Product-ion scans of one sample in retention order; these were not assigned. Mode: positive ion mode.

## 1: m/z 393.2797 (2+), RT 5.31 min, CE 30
strong (>30%): 322.7705 322.2688 349.2746
medium (5-30%): 405.3004 261.2216 331.2635 179.1433 323.2718 350.2780 71.0857

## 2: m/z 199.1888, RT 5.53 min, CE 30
strong (>30%): 199.1889
weak (<5%): 74.0964 100.0758

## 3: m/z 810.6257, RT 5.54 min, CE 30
strong (>30%): 88.1122

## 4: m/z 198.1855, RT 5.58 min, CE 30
strong (>30%): 198.1855
weak (<5%): 83.0856 97.1014

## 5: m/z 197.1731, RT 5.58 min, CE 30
strong (>30%): 197.1732

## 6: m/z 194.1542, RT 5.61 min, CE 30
strong (>30%): 194.1542
weak (<5%): 135.0442 104.0709 98.0602 129.0729

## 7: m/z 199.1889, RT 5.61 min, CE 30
strong (>30%): 199.1889
weak (<5%): 74.0965

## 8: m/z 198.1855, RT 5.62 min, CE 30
strong (>30%): 198.1855
weak (<5%): 83.0855 97.1013

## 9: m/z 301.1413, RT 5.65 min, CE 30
strong (>30%): 301.1428
weak (<5%): 106.0652

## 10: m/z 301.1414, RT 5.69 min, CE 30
strong (>30%): 301.1425
weak (<5%): 106.0649

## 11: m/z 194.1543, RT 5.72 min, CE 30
strong (>30%): 194.1541
weak (<5%): 104.0708 135.0442 129.0733 98.0602

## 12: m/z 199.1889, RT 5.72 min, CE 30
strong (>30%): 199.1889
weak (<5%): 74.0966 83.0857

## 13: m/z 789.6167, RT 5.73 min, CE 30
strong (>30%): 789.6202
weak (<5%): 167.9798 184.0732

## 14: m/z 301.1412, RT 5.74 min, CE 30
strong (>30%): 301.1432
weak (<5%): 106.0653 219.0496 107.0680 283.1367

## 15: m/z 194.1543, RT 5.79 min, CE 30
strong (>30%): 194.1541
medium (5-30%): 104.0707
weak (<5%): 135.0441 129.0731 98.0601

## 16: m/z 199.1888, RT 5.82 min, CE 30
strong (>30%): 199.1889
weak (<5%): 74.0965 83.0854 84.0889 100.0759

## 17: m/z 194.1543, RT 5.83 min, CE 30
strong (>30%): 194.1541
weak (<5%): 104.0708 135.0440 129.0731 98.0602

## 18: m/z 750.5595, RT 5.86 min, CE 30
strong (>30%): 88.1122
weak (<5%): 151.0755

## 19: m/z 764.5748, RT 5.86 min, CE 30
strong (>30%): 102.1278

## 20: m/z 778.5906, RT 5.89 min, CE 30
strong (>30%): 116.1434
medium (5-30%): 74.0965

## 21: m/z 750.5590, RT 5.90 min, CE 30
strong (>30%): 88.1122

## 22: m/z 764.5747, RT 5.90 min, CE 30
strong (>30%): 102.1278

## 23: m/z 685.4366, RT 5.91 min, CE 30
strong (>30%): 685.4364
weak (<5%): 670.4125

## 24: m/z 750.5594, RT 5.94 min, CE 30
strong (>30%): 88.1122

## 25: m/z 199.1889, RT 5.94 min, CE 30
strong (>30%): 199.1889
weak (<5%): 74.0966

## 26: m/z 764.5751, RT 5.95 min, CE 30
strong (>30%): 102.1279

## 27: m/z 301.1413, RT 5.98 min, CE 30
strong (>30%): 301.1426
weak (<5%): 106.0652

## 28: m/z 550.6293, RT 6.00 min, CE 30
strong (>30%): 550.6287
weak (<5%): 298.3469

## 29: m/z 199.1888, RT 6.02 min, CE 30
strong (>30%): 199.1889
weak (<5%): 74.0966

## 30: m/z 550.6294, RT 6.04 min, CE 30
strong (>30%): 550.6288
weak (<5%): 298.3470

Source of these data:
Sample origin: Arabidopsis thaliana
MS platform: Thermo Q Exactive HF hybrid Orbitrap
Method: lipidomics, CSH C18, positive mode
Material: plant tissue
Study: Arabidopsis Nit1 knockout metabolomics
